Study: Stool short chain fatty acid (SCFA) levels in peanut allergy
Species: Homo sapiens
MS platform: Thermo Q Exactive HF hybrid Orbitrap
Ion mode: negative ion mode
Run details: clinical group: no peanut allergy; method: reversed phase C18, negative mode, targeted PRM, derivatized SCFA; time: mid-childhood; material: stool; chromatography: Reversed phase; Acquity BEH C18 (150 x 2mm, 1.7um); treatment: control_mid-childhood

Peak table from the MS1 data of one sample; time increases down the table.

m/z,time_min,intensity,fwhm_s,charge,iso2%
296.1003,6.74,1.5e4,2,-,-
182.0929,6.74,1.4e4,3,-,-
286.0949,6.74,2.6e4,7,-,-
187.0730,6.74,2.5e4,6,-,-
317.1005,6.74,2.3e4,21,-,-
307.1162,6.74,2.1e4,12,-,-
197.0464,6.74,1.8e4,13,-,-
245.0681,6.74,1.7e4,4,-,-
213.0548,6.74,1.5e4,3,-,-
241.0104,6.74,1.2e4,3,-,-
174.0301,6.75,4.1e4,4,-,-
241.0498,6.75,2.8e4,13,-,-
171.0305,6.75,2.3e4,10,-,-
179.0648,6.75,2.3e4,19,-,-
206.0759,6.75,2.2e4,7,-,-
279.1001,6.75,2.1e4,30,-,-
340.1165,6.75,2.1e4,10,-,-
153.0490,6.75,2.0e4,19,-,-
215.0338,6.75,2.0e4,9,-,-
151.0252,6.75,1.9e4,7,-,-
163.0271,6.75,1.9e4,2,-,-
291.0850,6.75,1.8e4,2,-,-
202.1095,6.75,1.6e4,2,-,-
174.9963,6.75,1.1e4,2,-,-
169.8327,6.76,2.0e4,3,-,-
266.8826,6.76,1.4e4,3,-,-
306.1110,6.76,1.8e4,6,-,-
290.1261,6.76,1.8e4,3,-,-
295.1059,6.76,1.8e4,5,-,-
273.0744,6.76,1.6e4,3,-,-
159.9810,6.76,1.5e4,3,-,-
261.0741,6.77,1.8e4,19,-,-
294.8703,6.77,1.5e4,9,-,-
235.0737,6.77,1.4e4,2,-,-
180.0601,6.77,2.2e4,12,-,-
248.8871,6.77,1.8e4,3,-,-
184.0357,6.77,1.6e4,2,-,-
156.9746,6.77,1.6e4,3,-,-
191.9303,6.77,1.5e4,3,-,-
163.9405,6.77,1.4e4,3,-,-
190.0140,6.77,1.3e4,2,-,-
244.1203,6.78,1.7e4,9,-,-
197.0577,6.78,1.6e4,2,-,-
228.9633,6.78,1.5e4,6,-,-
154.9227,6.78,1.3e4,3,-,-
163.9074,6.78,1.7e4,3,-,-
289.9368,6.78,1.5e4,8,-,-
255.8221,6.79,3.1e4,4,-,-
167.8359,6.79,2.8e4,1,-,-
309.9636,6.79,2.0e4,3,-,-
232.9443,6.79,1.6e4,7,-,-
227.9664,6.79,1.4e4,2,-,-
300.9023,6.79,1.7e4,21,-,-
331.9326,6.79,1.5e4,3,-,-
191.9310,6.79,1.5e4,3,-,-
251.9952,6.79,1.4e4,3,-,-
190.8878,6.80,1.8e4,40,-,-
323.1376,6.81,1.4e4,3,-,-
249.0741,6.81,1.3e4,2,-,-
216.0521,6.81,3.6e4,2,-,-
174.0300,6.81,2.3e4,3,-,-
209.1040,6.81,2.1e4,28,-,-
288.1217,6.81,2.0e4,20,-,-
269.0895,6.81,1.8e4,5,-,-
206.0931,6.81,1.7e4,3,-,-
304.1165,6.81,1.6e4,2,-,-
156.0770,6.81,1.5e4,8,-,-
268.8799,6.81,1.5e4,5,-,-
251.1150,6.81,1.4e4,3,-,-
296.0902,6.81,1.4e4,1,-,-
175.0273,6.81,1.4e4,3,-,-
170.8701,6.81,1.4e4,3,-,-
299.1263,6.82,2.8e4,19,-,-
261.0994,6.82,2.7e4,23,-,-
299.0900,6.82,2.5e4,6,-,-
180.0520,6.82,2.3e4,12,-,-
195.0671,6.82,2.3e4,29,-,-
279.1001,6.82,2.3e4,8,-,-
205.0839,6.82,2.2e4,36,-,-
321.1219,6.82,2.1e4,13,-,-
278.1160,6.82,2.1e4,2,-,-
163.0253,6.82,2.0e4,3,-,-
212.9826,6.82,2.0e4,17,-,-
192.0602,6.82,1.9e4,23,-,-
249.0894,6.82,1.9e4,7,-,-
276.0741,6.82,1.7e4,2,-,-
351.1326,6.82,1.6e4,3,-,-
228.0990,6.82,1.6e4,4,-,-
265.8900,6.83,1.6e4,10,-,-
271.9211,6.83,1.5e4,3,-,-
209.0790,6.83,1.4e4,6,-,-
182.8994,6.83,1.2e4,2,-,-
182.9210,6.84,2.0e4,10,-,-
151.0252,6.84,1.8e4,5,-,-
216.8299,6.84,1.4e4,4,-,-
300.9023,6.84,1.3e4,3,-,-
161.0559,6.84,1.9e4,18,-,-
178.0251,6.84,1.4e4,3,-,-
229.9369,6.84,1.1e4,2,-,-
313.1170,6.85,2.3e4,12,-,-
217.0920,6.85,1.8e4,10,-,-
174.0301,6.85,2.4e4,4,-,-
171.0403,6.85,2.0e4,7,-,-
226.1096,6.85,1.8e4,3,-,-
232.1202,6.85,1.7e4,4,-,-
243.9467,6.85,1.2e4,2,-,-
297.1107,6.86,4.0e4,12,-,-
252.0892,6.86,3.0e4,4,-,-
267.1103,6.86,2.5e4,12,-,-
214.1095,6.86,2.2e4,27,-,-
197.0464,6.86,2.2e4,4,-,-
295.0951,6.86,2.1e4,5,-,-
242.0789,6.86,2.1e4,11,-,-
250.0845,6.86,2.0e4,11,-,-
206.0759,6.86,2.0e4,6,-,-
240.0738,6.86,1.9e4,2,-,-
291.0850,6.86,1.9e4,3,-,-
202.1094,6.86,1.6e4,5,-,-
282.0845,6.86,1.6e4,4,-,-
272.0793,6.87,2.4e4,11,-,-
245.0681,6.87,2.4e4,5,-,-
331.1163,6.87,2.0e4,7,-,-
355.1276,6.87,1.8e4,2,-,-
213.0549,6.87,1.8e4,2,-,-
259.0839,6.87,1.6e4,3,-,-
275.9062,6.87,1.4e4,13,-,-
227.0936,6.88,2.2e4,15,-,-
221.0789,6.88,1.9e4,6,-,-
210.0629,6.88,1.7e4,3,-,-
260.0902,6.88,1.5e4,5,-,-
191.9307,6.88,1.5e4,3,-,-
292.1307,6.88,1.7e4,4,-,-
163.8965,6.88,1.7e4,10,-,-
306.1212,6.88,1.6e4,2,-,-
174.9143,6.88,1.1e4,2,-,-
217.0920,6.89,1.5e4,1,-,-
156.8940,6.89,1.1e4,3,-,-
228.0990,6.89,2.0e4,5,-,-
163.0253,6.89,1.9e4,3,-,-
251.9952,6.89,1.6e4,9,-,-
152.0014,6.89,1.6e4,6,-,-
235.0738,6.89,1.5e4,3,-,-
226.9946,6.89,1.5e4,10,-,-
278.1160,6.89,1.3e4,2,-,-
156.9746,6.89,1.5e4,4,-,-
201.8016,6.89,1.2e4,4,-,-
226.9273,6.90,1.3e4,3,-,-
306.1111,6.91,1.8e4,3,-,-
154.9227,6.91,1.7e4,3,-,-
271.9212,6.91,1.6e4,4,-,-
248.8870,6.91,1.5e4,2,-,-
255.8221,6.91,2.6e4,14,-,-
236.1152,6.91,1.5e4,1,-,-
160.8918,6.91,1.4e4,8,-,-
244.0950,6.92,2.8e4,28,-,-
286.0949,6.92,2.8e4,10,-,-
240.0738,6.92,2.0e4,5,-,-
184.0510,6.92,1.9e4,3,-,-
307.1162,6.92,1.7e4,5,-,-
319.1055,6.92,1.7e4,3,-,-
245.1043,6.92,1.7e4,2,-,-
271.1316,6.92,1.5e4,3,-,-
163.0269,6.92,1.4e4,3,-,-
182.8994,6.92,1.3e4,5,-,-
351.1326,6.93,1.8e4,5,-,-
216.8298,6.93,1.8e4,5,-,-
174.9964,6.93,1.2e4,3,-,-
227.9665,6.93,1.4e4,8,-,-
154.8976,6.93,1.4e4,3,-,-
159.8930,6.93,1.3e4,5,-,-
306.9193,6.93,1.1e4,4,-,-
265.9107,6.94,1.8e4,11,-,-
349.9376,6.94,1.4e4,4,-,-
307.8562,6.94,1.8e4,7,-,-
247.9237,6.94,1.7e4,5,-,-
252.9035,6.94,1.5e4,3,-,-
209.9350,6.94,1.1e4,4,-,-
167.8359,6.95,2.4e4,10,-,-
243.9468,6.95,1.2e4,2,-,-
245.1155,6.96,3.1e4,15,-,-
243.0886,6.96,2.8e4,19,-,-
194.0759,6.96,2.0e4,21,-,-
153.0490,6.96,2.0e4,12,-,-
221.0789,6.96,1.7e4,2,-,-
328.9039,6.96,1.4e4,9,-,-
215.0338,6.96,1.4e4,2,-,-
331.9326,6.96,1.2e4,2,-,-
291.8838,6.97,1.1e4,3,-,-
232.9443,6.97,1.9e4,19,-,-
174.0301,6.98,3.1e4,5,-,-
284.0902,6.98,2.8e4,21,-,-
240.1002,6.98,2.8e4,20,-,-
206.1043,6.98,2.7e4,19,-,-
309.1220,6.98,2.6e4,22,-,-
171.0403,6.98,2.6e4,8,-,-
161.0543,6.98,2.4e4,19,-,-
245.0680,6.98,2.4e4,4,-,-
209.1040,6.98,2.3e4,10,-,-
249.0894,6.98,2.2e4,10,-,-
251.1150,6.98,2.2e4,3,-,-
278.1160,6.98,2.0e4,2,-,-
296.0902,6.98,2.0e4,4,-,-
159.9810,6.98,1.7e4,10,-,-
238.0581,6.98,1.7e4,2,-,-
227.0785,6.99,3.1e4,6,-,-
300.9023,6.99,1.7e4,6,-,-
268.8798,6.99,1.4e4,8,-,-
293.1006,6.99,2.2e4,7,-,-
268.1053,6.99,2.2e4,3,-,-
295.1059,6.99,2.2e4,12,-,-
327.1212,6.99,2.0e4,3,-,-
151.0252,6.99,1.9e4,17,-,-
217.0918,6.99,1.8e4,5,-,-
163.0252,6.99,1.8e4,5,-,-
202.1094,6.99,1.6e4,3,-,-
289.9368,6.99,1.4e4,6,-,-
225.0549,7.00,2.0e4,24,-,-
272.0902,7.00,2.5e4,15,-,-
258.1109,7.00,2.2e4,21,-,-
252.9163,7.00,1.2e4,2,-,-
182.9208,7.00,2.4e4,2,-,-
288.9367,7.00,2.4e4,100,-,-
271.9213,7.00,1.6e4,3,-,-
227.0683,7.01,4.8e4,22,-,-
325.1171,7.01,4.0e4,6,-,-
182.0466,7.01,4.0e4,5,-,-
174.0301,7.01,3.6e4,3,-,-
303.1213,7.01,3.3e4,4,-,-
287.1264,7.01,3.1e4,7,-,-
197.0828,7.01,2.9e4,6,-,-
339.1325,7.01,2.7e4,9,-,-
162.0494,7.01,2.7e4,18,-,-
265.0845,7.01,2.6e4,21,-,-
245.1043,7.01,2.5e4,4,-,-
340.1165,7.01,2.0e4,11,-,-
323.1376,7.01,2.0e4,8,-,-
247.9236,7.01,1.6e4,2,-,-
291.1214,7.01,2.6e4,12,-,-
251.1050,7.01,2.6e4,18,-,-
227.0936,7.01,2.5e4,8,-,-
206.0761,7.01,2.4e4,12,-,-
308.1268,7.01,2.2e4,31,-,-
199.0829,7.01,2.1e4,5,-,-
279.0848,7.01,1.7e4,2,-,-
362.8758,7.02,2.3e4,48,-,-
209.9349,7.02,1.7e4,4,-,-
163.9405,7.02,1.5e4,3,-,-
259.0011,7.03,3.3e4,32,-,-
482.1278,7.03,2.7e4,3,-,-
365.8838,7.03,2.6e4,163,-,-
261.8511,7.03,2.1e4,67,-,-
184.9179,7.03,1.7e4,3,-,-
306.9192,7.03,1.6e4,2,-,-
188.1003,7.03,1.4e4,3,-,-
208.9342,7.04,3.7e4,90,-,-
279.1001,7.04,2.4e4,6,-,-
171.9570,7.04,2.1e4,31,-,-
228.9632,7.04,2.1e4,4,-,-
241.0102,7.04,1.6e4,3,-,-
195.9683,7.04,1.5e4,4,-,-
359.0348,7.04,3.4e4,3,-,-
317.0247,7.04,2.6e4,5,-,-
162.0187,7.04,2.0e4,2,-,-
190.8878,7.04,1.9e4,11,-,-
175.0272,7.04,1.9e4,4,-,-
311.1264,7.04,1.8e4,3,-,-
317.1263,7.04,1.3e4,2,-,-
204.9343,7.04,3.4e4,9,-,-
320.0235,7.04,3.3e4,5,-,-
234.9116,7.04,2.4e4,68,-,-
354.0324,7.04,2.3e4,3,-,-
294.8703,7.04,2.2e4,25,-,-
163.8965,7.04,2.2e4,5,-,-
199.8990,7.04,2.1e4,6,-,-
300.9022,7.04,1.9e4,2,-,-
254.9167,7.04,1.7e4,3,-,-
174.9966,7.04,1.3e4,2,-,-
245.1302,7.05,3.7e4,5,-,-
182.9209,7.05,3.6e4,4,-,-
339.9659,7.05,3.4e4,5,-,-
244.9853,7.05,3.4e4,38,-,-
170.0975,7.05,3.1e4,4,-,-
226.9944,7.05,2.0e4,9,-,-
204.9423,7.05,1.9e4,3,-,-
196.1024,7.05,1.7e4,4,-,-
311.9929,7.05,4.7e4,5,-,-
250.0779,7.05,3.3e4,5,-,-
463.1927,7.05,3.2e4,4,-,-
327.0971,7.05,3.0e4,4,-,-
347.9979,7.05,2.5e4,5,-,-
229.0987,7.05,2.4e4,4,-,-
150.9460,7.05,2.2e4,31,-,-
160.8918,7.05,1.8e4,5,-,-
280.1051,7.06,4.2e4,2,-,-
181.0513,7.06,3.6e4,7,-,-
178.0249,7.06,3.3e4,5,-,-
281.1158,7.06,3.0e4,19,-,-
290.0897,7.06,2.9e4,7,-,-
176.0934,7.06,2.8e4,19,-,-
185.0560,7.06,2.7e4,2,-,-
187.0729,7.06,2.7e4,9,-,-
241.0497,7.06,2.6e4,9,-,-
187.0385,7.06,2.5e4,9,-,-
172.0703,7.06,2.5e4,28,-,-
217.0917,7.06,2.5e4,3,-,-
292.0954,7.06,2.4e4,2,-,-
215.0335,7.06,2.3e4,5,-,-
264.0739,7.06,2.2e4,2,-,-
176.9596,7.06,2.1e4,95,-,-
378.9187,7.07,3.0e4,26,-,-
251.9950,7.07,2.9e4,2,-,-
198.1165,7.07,2.7e4,5,-,-
180.0601,7.07,2.6e4,14,-,-
163.0697,7.07,2.5e4,37,-,-
191.9457,7.07,2.3e4,118,-,-
154.8976,7.07,2.0e4,3,-,-
289.9368,7.07,2.0e4,5,-,-
182.8993,7.07,1.5e4,3,-,-
210.9685,7.07,1.4e4,5,-,-
163.9073,7.07,3.4e4,11,-,-
284.1267,7.07,2.6e4,24,-,-
154.9273,7.07,2.5e4,28,-,-
226.0497,7.07,2.2e4,5,-,-
187.9412,7.07,2.0e4,7,-,-
477.0964,7.07,1.4e4,2,-,-
302.1156,7.08,2.7e4,5,-,-
306.0498,7.08,2.6e4,5,-,-
203.8687,7.08,1.8e4,3,-,-
197.9747,7.08,1.6e4,3,-,-
422.1846,7.08,4.5e4,5,-,-
182.9210,7.08,3.9e4,4,-,-
217.8651,7.08,3.4e4,33,-,-
294.9535,7.08,2.9e4,162,-,-
420.9832,7.08,2.7e4,4,-,-
216.9368,7.08,2.6e4,44,-,-
275.8798,7.08,2.5e4,73,-,-
227.7931,7.08,2.4e4,4,-,-
306.0404,7.08,1.9e4,2,-,-
241.8919,7.08,1.9e4,12,-,-
184.9179,7.08,1.9e4,2,-,-
352.9955,7.09,3.0e4,5,-,-
163.9405,7.09,2.0e4,2,-,-
227.9665,7.09,1.7e4,2,-,-
304.9636,7.09,2.9e4,5,-,-
199.0388,7.09,2.5e4,17,-,-
189.9233,7.09,1.4e4,1,-,-
292.8724,7.10,2.2e4,15,-,-
252.9033,7.10,1.9e4,3,-,-
277.0681,7.10,1.7e4,3,-,-
307.9977,7.10,2.3e4,3,-,-
223.7289,7.10,2.1e4,2,-,-
218.3208,7.10,1.9e4,2,-,-
273.0170,7.10,1.6e4,3,-,-
268.1055,7.11,2.4e4,7,-,-
293.1006,7.11,2.1e4,2,-,-
171.0403,7.11,2.0e4,3,-,-
153.0503,7.11,1.9e4,3,-,-
163.0257,7.11,1.9e4,3,-,-
225.0548,7.11,1.9e4,7,-,-
168.9886,7.11,1.7e4,11,-,-
228.0992,7.11,1.6e4,3,-,-
243.9468,7.11,1.6e4,6,-,-
199.0828,7.11,1.5e4,2,-,-
256.1205,7.11,1.4e4,2,-,-
205.8668,7.12,2.2e4,16,-,-
283.9066,7.12,1.6e4,2,-,-
227.7934,7.12,1.3e4,3,-,-
187.0731,7.12,3.6e4,3,-,-
161.0348,7.12,3.3e4,6,-,-
174.0300,7.12,3.1e4,3,-,-
286.0948,7.12,2.9e4,4,-,-
221.0790,7.12,2.8e4,16,-,-
272.0793,7.12,2.7e4,2,-,-
249.0894,7.12,2.6e4,9,-,-
339.1325,7.12,2.5e4,5,-,-
245.0680,7.12,2.4e4,2,-,-
194.0759,7.12,2.4e4,9,-,-
227.0935,7.12,2.4e4,4,-,-
279.1107,7.12,2.4e4,6,-,-
275.1265,7.12,2.1e4,11,-,-
254.0896,7.12,2.0e4,2,-,-
337.1171,7.12,2.0e4,17,-,-
296.0903,7.12,1.9e4,2,-,-
268.0842,7.12,1.8e4,3,-,-
307.1162,7.12,1.8e4,5,-,-
311.1266,7.12,1.7e4,2,-,-
255.8221,7.13,2.8e4,13,-,-
159.9810,7.13,1.9e4,14,-,-
257.8192,7.13,2.7e4,11,-,-
271.9213,7.14,1.2e4,3,-,-
248.8999,7.15,1.4e4,2,-,-
182.9210,7.15,2.1e4,5,-,-
163.0253,7.16,1.8e4,3,-,-
224.0575,7.16,1.5e4,1,-,-
228.0990,7.16,1.5e4,7,-,-
227.9665,7.16,1.4e4,3,-,-
228.9634,7.16,1.3e4,4,-,-
187.0730,7.17,2.6e4,1,-,-
192.0602,7.17,1.9e4,6,-,-
272.0794,7.17,1.9e4,4,-,-
